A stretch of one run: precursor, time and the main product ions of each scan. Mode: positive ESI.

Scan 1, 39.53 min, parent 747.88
157.1221:372;
169.0259:1000;
175.1330:812;
177.1120:428;
187.0366:485;
231.0622:454;
233.1746:381;
251.1585:572;
285.0088:380;
299.0612:667;
307.2629:329;
355.0693:469;
416.2970:327;
745.5053:769

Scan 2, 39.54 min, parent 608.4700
133.0861:47;
157.1222:55;
175.1329:153;
233.1745:66;
283.2626:97;
309.2784:1000;
310.2817:250

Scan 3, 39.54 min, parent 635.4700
133.0860:51;
175.1329:63;
299.0610:45;
304.2604:79;
309.2784:1000;
310.2818:253;
353.2658:241;
354.2661:56;
525.1798:84;
581.2413:65

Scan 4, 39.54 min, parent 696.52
157.1223:49;
175.1329:109;
199.1692:1000;
200.1727:138;
233.1746:44;
285.0095:42;
299.0614:66;
309.2785:366;
310.2820:90;
355.0689:56

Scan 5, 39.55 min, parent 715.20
175.1328:254;
226.0647:171;
227.2002:342;
240.0805:200;
254.0961:168;
283.2625:205;
308.1422:202;
310.1582:743;
311.1637:385;
313.2731:1000;
314.2765:270;
329.1769:949;
330.1799:194;
347.1877:423

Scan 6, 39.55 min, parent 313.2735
55.0551:81;
57.0343:313;
57.0707:1000;
67.0550:177;
69.0706:177;
71.0863:848;
81.0705:292;
83.0862:251;
85.1018:550;
89.0602:87;
95.0860:450;
97.1016:129;
109.1015:205;
313.2732:183

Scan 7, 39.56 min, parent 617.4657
175.1329:1000;
176.1361:93;
177.1121:78;
233.1745:525;
282.2790:83;
285.0091:116;
291.2158:114;
299.0613:309;
300.0626:92;
313.2735:132;
355.0691:137;
362.1394:112;
447.2926:77;
563.3772:103

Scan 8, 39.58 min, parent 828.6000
171.1378:783;
172.1411:91;
199.1691:83;
227.2003:1000;
228.2036:163;
313.2732:71;
402.2164:65

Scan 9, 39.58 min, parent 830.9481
172.1412:182;
175.1329:83;
199.1692:78;
227.2004:1000;
228.2037:316;
282.2789:67;
313.2732:160;
328.1799:57;
329.1779:59;
355.0697:50;
402.2167:66;
403.2162:47;
405.2140:88;
407.2102:44

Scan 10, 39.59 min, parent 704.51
169.0258:607;
175.1327:360;
177.1121:302;
231.0623:458;
275.0884:333;
285.0091:559;
299.0612:1000;
300.0611:288;
313.2733:589;
355.0691:671;
359.0278:322;
373.2524:586;
376.2798:350;
573.4659:335

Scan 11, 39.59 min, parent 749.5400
169.0260:1000;
175.1333:518;
177.1119:400;
185.1896:232;
187.0369:498;
213.0520:364;
229.2163:328;
231.0626:333;
233.1738:215;
257.0788:258;
285.0086:306;
299.0616:444;
355.0693:378;
368.3509:392

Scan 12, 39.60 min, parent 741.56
171.1378:798;
172.1411:100;
199.1692:122;
227.2003:1000;
228.2037:169

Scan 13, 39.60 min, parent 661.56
137.1324:49;
169.0258:50;
239.2366:222;
240.2397:42;
257.2473:117;
313.2732:1000;
314.2765:229;
328.1803:47;
402.2162:52

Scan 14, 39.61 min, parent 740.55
171.1379:791;
172.1413:86;
199.1693:120;
227.2004:1000;
228.2038:148

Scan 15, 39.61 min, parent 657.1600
175.1330:200;
195.0839:243;
227.2002:182;
231.1426:160;
299.0616:181;
310.2815:141;
311.2854:111;
313.2732:101;
350.2575:138;
416.1468:137;
429.2329:1000;
430.2360:335;
431.2331:102;
582.2458:127

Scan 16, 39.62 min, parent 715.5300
175.1328:177;
226.0645:176;
227.2004:241;
240.0804:217;
254.0961:186;
268.1115:150;
308.1421:235;
310.1583:753;
311.1642:397;
313.2733:1000;
314.2769:234;
329.1767:981;
330.1801:203;
347.1876:427

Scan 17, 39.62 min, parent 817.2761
175.1329:1000;
176.1364:98;
233.1747:521;
256.2631:119;
291.2168:164;
313.2739:109;
485.3446:359;
486.3482:132;
505.3329:126;
563.3768:101;
621.4156:102;
679.4603:138;
737.5001:136;
795.5433:147

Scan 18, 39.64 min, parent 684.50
175.1330:64;
283.2627:252;
284.2658:43;
299.0612:57;
313.2724:54;
353.2658:1000;
354.2690:251;
355.2731:42;
373.2526:54

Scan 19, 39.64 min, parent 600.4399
175.1328:1000;
176.1363:94;
233.1744:401;
270.2791:111;
291.2162:94;
299.0614:96;
300.0620:71;
313.2722:67

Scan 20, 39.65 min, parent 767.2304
171.1380:771;
172.1412:91;
175.1329:212;
199.1692:164;
227.2005:1000;
228.2038:150;
233.1747:95;
285.0092:60;
299.0615:102;
355.0696:79;
616.5526:54;
660.5766:57;
748.6294:133;
749.6346:71

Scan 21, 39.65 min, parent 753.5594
175.1329:578;
233.1745:290;
299.0608:370;
309.2783:658;
313.2728:417;
323.0866:261;
363.1716:391;
367.1124:395;
368.3520:268;
401.2870:431;
445.3133:1000;
446.3177:259;
516.2852:529;
517.2842:393

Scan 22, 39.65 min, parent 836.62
175.1328:832;
177.1121:798;
213.0518:610;
231.0627:416;
233.1747:592;
257.0785:449;
275.0889:551;
299.0617:937;
313.2727:1000;
371.2637:606;
415.2436:414;
563.5069:495;
565.5220:524;
834.5609:524

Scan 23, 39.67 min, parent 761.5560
175.1330:318;
227.2003:268;
285.0091:205;
299.0614:385;
310.1696:211;
313.2733:1000;
314.2766:221;
328.1801:871;
329.1790:518;
346.1908:411;
347.1898:191;
355.0692:261;
402.2164:232;
403.2150:176

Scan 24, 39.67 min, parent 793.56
169.0260:396;
175.1328:1000;
177.1125:173;
213.0523:183;
231.0618:155;
233.1743:433;
257.0778:98;
285.0094:142;
291.2168:119;
299.0612:245;
313.2743:161;
355.0701:144;
563.3740:114;
621.4173:98

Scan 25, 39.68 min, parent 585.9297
175.1330:92;
227.2004:79;
256.2632:1000;
257.2666:169;
283.2628:101;
284.2662:129;
304.2607:72

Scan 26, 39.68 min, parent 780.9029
175.1329:1000;
211.9697:202;
233.1745:387;
285.0091:321;
299.0613:508;
300.0625:130;
307.2626:154;
313.2736:376;
329.1769:146;
354.2088:114;
355.0691:406;
356.0699:140;
359.0279:175;
762.6105:120

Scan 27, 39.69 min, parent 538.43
149.1331:52;
223.0627:52;
225.0419:74;
227.2009:163;
247.2424:58;
256.2632:1000;
257.2655:190;
282.2787:57;
283.2627:358;
284.2648:53;
285.0094:59;
299.0612:370;
300.0609:63;
355.0713:54

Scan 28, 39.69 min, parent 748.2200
157.1223:284;
169.0260:1000;
175.1331:689;
177.1125:316;
187.0367:397;
213.0522:341;
229.2160:246;
231.0629:396;
251.1586:455;
285.0095:366;
299.0612:569;
355.0699:389;
745.5038:369;
746.5083:489

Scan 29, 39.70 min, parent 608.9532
175.1329:153;
233.1745:80;
283.2628:59;
309.2784:1000;
310.2817:246

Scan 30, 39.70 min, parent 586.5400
175.1330:71;
227.2003:100;
256.2632:1000;
257.2666:201;
261.2213:42;
284.2663:48

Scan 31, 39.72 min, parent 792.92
169.0259:571;
175.1329:1000;
177.1121:249;
185.1900:149;
213.0522:212;
231.0621:229;
233.1744:462;
256.2632:131;
275.0882:147;
285.0080:202;
299.0617:380;
313.2737:256;
355.0698:213;
371.2185:142

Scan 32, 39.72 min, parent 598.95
133.0858:139;
157.1221:430;
159.1379:98;
169.0260:42;
175.1328:1000;
176.1362:76;
215.1634:40;
233.1744:365;
270.2780:110;
283.2626:261;
284.2655:98;
291.2162:68;
299.0610:146

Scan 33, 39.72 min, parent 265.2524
57.0707:502;
67.0550:438;
69.0706:919;
71.0863:366;
81.0705:831;
83.0861:876;
95.0860:1000;
97.1017:751;
98.9847:417;
109.1016:638;
111.1172:330;
121.1014:476;
135.1168:471;
164.9843:348

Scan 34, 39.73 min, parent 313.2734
55.0550:82;
57.0343:349;
57.0707:1000;
67.0549:133;
69.0706:181;
71.0863:840;
81.0704:281;
83.0861:243;
85.1017:528;
89.0604:94;
95.0860:440;
97.1016:135;
109.1016:240;
313.2727:171

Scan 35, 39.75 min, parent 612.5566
57.0707:271;
59.0499:1000;
69.0706:375;
71.0862:199;
81.0705:266;
83.0861:447;
87.0446:170;
95.0859:302;
97.1017:418;
109.1015:182;
111.1172:216;
121.1013:170;
135.1168:223;
282.2785:166

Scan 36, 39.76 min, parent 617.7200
133.0859:145;
157.1222:468;
159.1378:71;
169.0258:80;
173.0714:72;
175.1328:1000;
176.1363:85;
233.1742:353;
285.0090:76;
291.2154:88;
299.0616:123;
313.2738:84;
320.2543:71;
355.0699:60

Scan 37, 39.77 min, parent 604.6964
173.1173:56;
175.1328:1000;
176.1365:106;
233.1745:424;
234.1780:57;
256.2631:240;
257.2663:53;
291.2157:100;
299.0607:100;
307.2632:61;
309.2264:53;
309.2779:94;
313.2737:70;
367.2677:54

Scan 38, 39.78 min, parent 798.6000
175.1328:1000;
233.1745:521;
285.0091:149;
299.0612:209;
323.0865:165;
355.0690:215;
367.1123:244;
383.2763:131;
401.2870:184;
445.3134:591;
446.3168:181;
507.2696:129;
679.4604:130;
795.5453:127

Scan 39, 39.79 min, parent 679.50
171.1378:159;
227.2003:208;
239.2366:312;
240.2400:59;
257.2470:77;
313.2732:1000;
314.2765:236

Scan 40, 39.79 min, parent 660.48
137.1325:45;
239.2368:230;
257.2472:124;
313.2733:1000;
314.2766:160

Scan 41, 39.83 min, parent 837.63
175.1328:1000;
177.1122:163;
213.0524:145;
233.1746:459;
257.0785:110;
275.0882:114;
291.2165:130;
299.0616:156;
313.2734:220;
355.0699:120;
505.3330:100;
679.4596:114;
737.5006:141;
795.5462:161

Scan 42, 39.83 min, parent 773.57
169.0260:459;
175.1329:1000;
177.1122:182;
213.0519:148;
231.0625:218;
233.1740:437;
285.0088:230;
299.0615:720;
300.0620:214;
307.2626:162;
313.2736:758;
355.0694:251;
363.1707:149;
427.3574:217

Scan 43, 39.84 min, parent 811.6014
171.1377:391;
175.1328:1000;
227.2002:512;
233.1744:490;
291.2152:112;
299.0612:160;
313.2734:186;
355.0688:120;
563.3736:130;
621.4202:107;
679.4595:112;
737.4992:127;
792.6520:169;
795.5394:111

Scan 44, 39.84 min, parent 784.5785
171.1378:775;
172.1413:130;
175.1329:93;
199.1692:355;
200.1727:57;
227.2003:1000;
228.2037:230;
233.1738:41

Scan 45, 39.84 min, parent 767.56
171.1378:778;
172.1411:85;
175.1329:74;
199.1691:378;
200.1725:52;
227.2003:1000;
228.2037:148;
299.0616:49;
748.6289:65

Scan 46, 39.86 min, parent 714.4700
175.1329:218;
226.0651:161;
227.2003:213;
240.0804:197;
254.0961:172;
283.2629:145;
308.1403:171;
310.1585:788;
311.1645:333;
313.2731:1000;
314.2768:226;
329.1768:892;
330.1804:208;
347.1874:360

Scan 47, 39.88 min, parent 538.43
227.2004:59;
247.2419:44;
256.2632:708;
257.2665:150;
282.2788:65;
283.2627:1000;
284.2660:212

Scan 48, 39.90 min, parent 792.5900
169.0259:790;
175.1328:1000;
177.1120:315;
213.0524:254;
231.0626:399;
233.1744:476;
256.2635:504;
275.0887:210;
285.0087:204;
299.0615:525;
307.2627:196;
313.2731:353;
355.0694:269;
790.5313:286

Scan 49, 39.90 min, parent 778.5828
175.1329:1000;
208.9729:191;
211.9700:389;
233.1745:509;
256.2633:203;
285.0093:462;
299.0613:467;
307.2631:188;
313.2735:490;
328.1806:209;
329.1781:157;
355.0696:583;
356.0707:165;
359.0283:199

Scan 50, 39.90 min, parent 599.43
125.0001:140;
133.0858:216;
157.1222:451;
159.1382:90;
169.0262:130;
175.1328:1000;
176.1358:84;
187.0362:95;
233.1747:350;
256.2636:95;
270.2789:212;
285.0088:47;
291.2159:49;
299.0604:146

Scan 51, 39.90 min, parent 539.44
227.2003:57;
256.2632:483;
257.2665:118;
282.2790:42;
283.2627:1000;
284.2659:228

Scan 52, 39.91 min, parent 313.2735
57.0343:342;
57.0707:999;
67.0550:147;
69.0706:255;
71.0863:1000;
81.0705:290;
83.0862:290;
85.1018:676;
89.0602:88;
95.0861:486;
97.1016:138;
103.0758:44;
109.1016:203;
313.2728:240

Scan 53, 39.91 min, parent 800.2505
175.1329:1000;
176.1363:125;
233.1746:483;
283.2621:280;
285.0095:211;
291.2159:111;
299.0614:290;
307.2629:128;
313.2740:180;
355.0699:314;
471.3308:172;
679.4586:108;
795.5372:115;
798.5150:179

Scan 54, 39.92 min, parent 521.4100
133.0860:48;
238.0241:68;
283.2628:1000;
284.2662:222;
299.0609:44;
309.2784:293;
310.2818:62;
313.2733:130;
328.1802:74;
329.1775:85;
402.2166:172;
403.2149:117

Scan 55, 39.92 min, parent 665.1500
175.1329:235;
239.2368:217;
299.0614:190;
309.2785:468;
313.2726:1000;
314.2765:763;
315.2797:187;
328.1800:285;
329.1779:206;
354.2086:332;
357.2608:243;
402.2168:335;
403.2169:171;
405.2143:203

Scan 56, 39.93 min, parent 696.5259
57.0708:45;
59.0499:124;
89.0603:41;
171.1379:987;
172.1412:134;
199.1692:49;
227.2003:1000;
228.2037:150

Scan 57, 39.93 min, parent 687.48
238.0243:325;
239.2366:199;
299.0609:135;
310.1604:220;
313.2733:1000;
314.2766:205;
328.1801:338;
329.1776:332;
346.1910:138;
347.1882:156;
402.2164:927;
403.2168:472;
405.2141:192;
458.2435:193

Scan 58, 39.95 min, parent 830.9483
175.1328:1000;
227.2005:146;
233.1745:496;
282.2787:152;
291.2162:125;
313.2732:388;
328.1798:141;
329.1776:135;
402.2167:171;
403.2161:98;
405.2144:213;
407.2090:115;
621.4198:109;
737.5027:117

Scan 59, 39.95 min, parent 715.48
175.1329:135;
226.0651:189;
227.2008:225;
240.0805:224;
254.0961:167;
268.1111:143;
308.1425:192;
310.1584:729;
311.1639:377;
313.2733:1000;
314.2770:247;
329.1768:943;
330.1806:186;
347.1878:322

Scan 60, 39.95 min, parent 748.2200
157.1223:434;
169.0258:974;
175.1330:1000;
177.1121:467;
231.0626:696;
233.1744:436;
251.1584:646;
275.0892:404;
285.0092:652;
299.0610:748;
313.2732:521;
355.0692:803;
745.5049:584;
746.5096:836

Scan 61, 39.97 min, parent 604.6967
175.1329:1000;
176.1362:89;
233.1747:464;
234.1779:67;
251.1848:60;
256.2628:158;
291.2154:91;
299.0616:160;
307.2626:98;
309.2268:63;
309.2786:131;
313.2724:95;
325.2710:62;
355.0697:99

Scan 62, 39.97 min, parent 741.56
171.1379:790;
172.1413:99;
199.1692:147;
227.2004:1000;
228.2038:178;
309.2786:40

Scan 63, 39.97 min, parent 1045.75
240.0803:107;
254.0955:84;
308.1421:121;
310.1584:888;
311.1631:284;
313.2731:1000;
314.2764:265;
329.1768:548;
330.1805:111;
347.1875:186;
385.2027:164;
402.2062:202;
403.2110:100;
567.4066:100

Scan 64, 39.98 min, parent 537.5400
256.2631:128;
283.2626:1000;
284.2658:185

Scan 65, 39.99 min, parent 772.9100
175.1328:1000;
227.2003:203;
233.1745:509;
239.2365:103;
285.0091:249;
291.2160:98;
299.0613:539;
300.0614:163;
307.2628:198;
313.2733:580;
355.0695:329;
356.0704:159;
359.0284:146;
427.3574:170

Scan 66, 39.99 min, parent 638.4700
133.0861:103;
157.1222:397;
175.1329:390;
227.2003:332;
233.1747:176;
283.2626:1000;
299.0614:136;
337.0232:257;
393.0855:234;
469.1171:153;
525.1797:468;
526.1829:161;
581.2422:345;
582.2451:139

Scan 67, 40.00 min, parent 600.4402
169.0262:82;
175.1329:1000;
176.1360:79;
177.1117:51;
187.0366:42;
231.0622:46;
233.1738:364;
270.2787:313;
299.0610:149;
307.2639:41;
313.2722:57;
355.0681:40;
356.0684:42

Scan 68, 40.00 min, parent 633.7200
133.0858:116;
157.1223:254;
175.1328:623;
176.1358:72;
233.1743:236;
285.0090:91;
299.0617:135;
304.2605:359;
309.2788:142;
313.2737:140;
353.2657:1000;
354.2650:175;
355.0684:70;
502.4253:290

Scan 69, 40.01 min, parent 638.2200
157.1223:401;
175.1329:497;
227.2003:294;
233.1745:219;
283.2626:1000;
313.2730:124;
337.0233:295;
393.0858:272;
469.1169:179;
503.4281:143;
525.1796:575;
526.1832:174;
581.2426:439;
582.2465:189

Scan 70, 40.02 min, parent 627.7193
175.1329:643;
223.0635:344;
225.0425:181;
227.2004:434;
233.1746:314;
247.2418:198;
265.2523:182;
282.2788:605;
285.0093:625;
299.0613:433;
313.2734:287;
355.0695:1000;
356.0701:342;
359.0280:359

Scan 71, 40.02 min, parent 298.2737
57.0707:543;
67.0550:372;
69.0706:863;
71.0863:532;
81.0705:819;
83.0861:918;
85.1018:318;
95.0860:1000;
97.1017:808;
109.1015:637;
111.1172:294;
121.1014:318;
123.1170:321;
135.1169:268

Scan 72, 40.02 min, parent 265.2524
55.0551:277;
57.0707:457;
67.0550:390;
69.0706:917;
71.0862:359;
81.0705:727;
83.0861:840;
95.0861:1000;
97.1016:702;
98.9846:345;
109.1015:579;
111.1171:289;
121.1014:454;
135.1168:455

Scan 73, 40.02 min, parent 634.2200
133.0860:84;
157.1221:248;
175.1328:652;
233.1746:303;
285.0092:82;
299.0614:118;
304.2607:352;
309.2782:131;
313.2739:104;
353.2656:1000;
354.2679:184;
354.3017:84;
502.4248:274;
503.4283:99

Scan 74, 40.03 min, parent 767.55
171.1378:803;
172.1412:90;
227.2003:1000;
228.2037:161

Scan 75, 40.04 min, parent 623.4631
175.1328:1000;
176.1362:127;
233.1745:556;
234.1773:96;
282.2793:71;
283.2621:413;
284.2665:91;
291.2161:125;
299.0604:112;
309.2779:212;
355.0691:78;
357.2614:108;
505.3353:72;
621.4123:245

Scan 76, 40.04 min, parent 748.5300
169.0259:1000;
175.1329:807;
177.1120:381;
231.0625:542;
233.1747:362;
251.1584:757;
275.0887:341;
285.0093:709;
299.0613:470;
307.2622:530;
313.2734:388;
355.0693:789;
416.2965:366;
746.5098:538

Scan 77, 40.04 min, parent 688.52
175.1328:141;
238.0240:321;
239.2365:203;
241.0212:170;
310.1613:178;
313.2731:1000;
314.2763:190;
328.1799:296;
329.1775:320;
402.2166:905;
403.2156:462;
405.2141:392;
458.2433:159;
461.2392:146

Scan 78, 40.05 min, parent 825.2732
173.1171:67;
175.1329:1000;
176.1366:118;
233.1745:469;
239.2372:74;
285.0093:99;
291.2160:103;
299.0611:134;
313.2738:172;
355.0692:133;
363.1708:73;
497.2750:91;
551.5041:145;
552.5037:74

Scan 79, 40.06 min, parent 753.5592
157.1223:284;
175.1329:670;
227.2003:183;
233.1746:331;
299.0613:289;
313.2732:608;
323.0873:302;
355.0698:217;
357.2604:173;
401.2871:560;
516.2852:762;
517.2832:1000;
518.2855:293;
519.2828:226

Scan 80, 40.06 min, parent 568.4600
123.1170:153;
175.1329:47;
227.2003:106;
311.2936:309;
312.2971:63;
356.1800:48;
368.3518:1000;
369.3552:274;
394.3670:52;
568.4581:49

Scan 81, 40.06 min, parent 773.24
169.0260:343;
175.1329:955;
177.1125:131;
227.2004:176;
233.1746:450;
239.2363:189;
282.2779:135;
285.0095:282;
299.0611:549;
300.0615:155;
307.2626:237;
313.2732:1000;
355.0698:298;
427.3561:179

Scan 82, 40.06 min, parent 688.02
238.0240:355;
239.2370:194;
241.0210:161;
310.1599:195;
313.2733:982;
314.2763:233;
328.1801:303;
329.1772:318;
346.1911:141;
347.1888:150;
402.2165:1000;
403.2161:526;
405.2139:368;
458.2440:156

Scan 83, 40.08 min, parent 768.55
171.1380:778;
172.1413:105;
227.2005:1000;
228.2038:182

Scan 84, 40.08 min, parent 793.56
169.0261:1000;
175.1328:958;
177.1121:452;
213.0522:345;
231.0625:351;
233.1750:543;
275.0890:480;
299.0612:559;
307.2636:388;
313.2740:369;
319.1147:235;
355.0689:326;
415.2454:272;
459.2753:272

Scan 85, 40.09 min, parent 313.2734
55.0552:102;
57.0344:321;
57.0707:1000;
67.0549:159;
69.0706:190;
71.0863:829;
81.0704:261;
83.0861:247;
85.1018:577;
95.0861:475;
97.1016:128;
109.1017:215;
123.1171:94;
313.2729:212

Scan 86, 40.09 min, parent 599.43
125.0000:232;
133.0860:282;
157.1225:467;
169.0262:245;
175.1329:1000;
176.1362:115;
177.1121:94;
187.0365:112;
233.1750:330;
255.2307:140;
270.2793:399;
283.2624:160;
285.0090:140;
299.0607:166

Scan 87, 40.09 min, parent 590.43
175.1331:186;
231.1427:105;
233.1744:79;
299.0610:84;
309.2784:1000;
310.1590:118;
310.2816:177;
313.2735:313;
329.1770:102;
350.2564:170;
350.7584:79;
358.2165:87;
516.2844:88;
517.2819:240

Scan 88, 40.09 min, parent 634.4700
157.1222:168;
175.1329:444;
199.1692:156;
233.1746:155;
299.0608:61;
304.2608:368;
305.2640:80;
309.2790:108;
313.2740:61;
353.2657:1000;
354.2648:185;
354.3019:69;
502.4251:410;
503.4283:140

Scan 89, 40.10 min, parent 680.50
171.1379:206;
227.2003:274;
228.2039:41;
231.1429:46;
239.2366:298;
240.2400:81;
257.2471:89;
313.2732:1000;
314.2765:293;
315.2794:42

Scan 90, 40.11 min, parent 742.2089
171.1379:821;
172.1413:118;
199.1693:214;
227.2004:1000;
228.2038:209

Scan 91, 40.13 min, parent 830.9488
175.1329:1000;
233.1746:592;
241.0213:209;
282.2787:301;
313.2732:685;
314.2768:178;
328.1799:158;
329.1779:242;
387.2025:203;
402.2164:232;
403.2159:191;
405.2139:529;
407.2093:272;
461.2387:191

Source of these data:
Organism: Theonella swinhoei
Instrument: Q Exactive
Preparation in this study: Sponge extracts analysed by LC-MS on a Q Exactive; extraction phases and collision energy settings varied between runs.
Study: Theonella swinhoei (white chemotype)
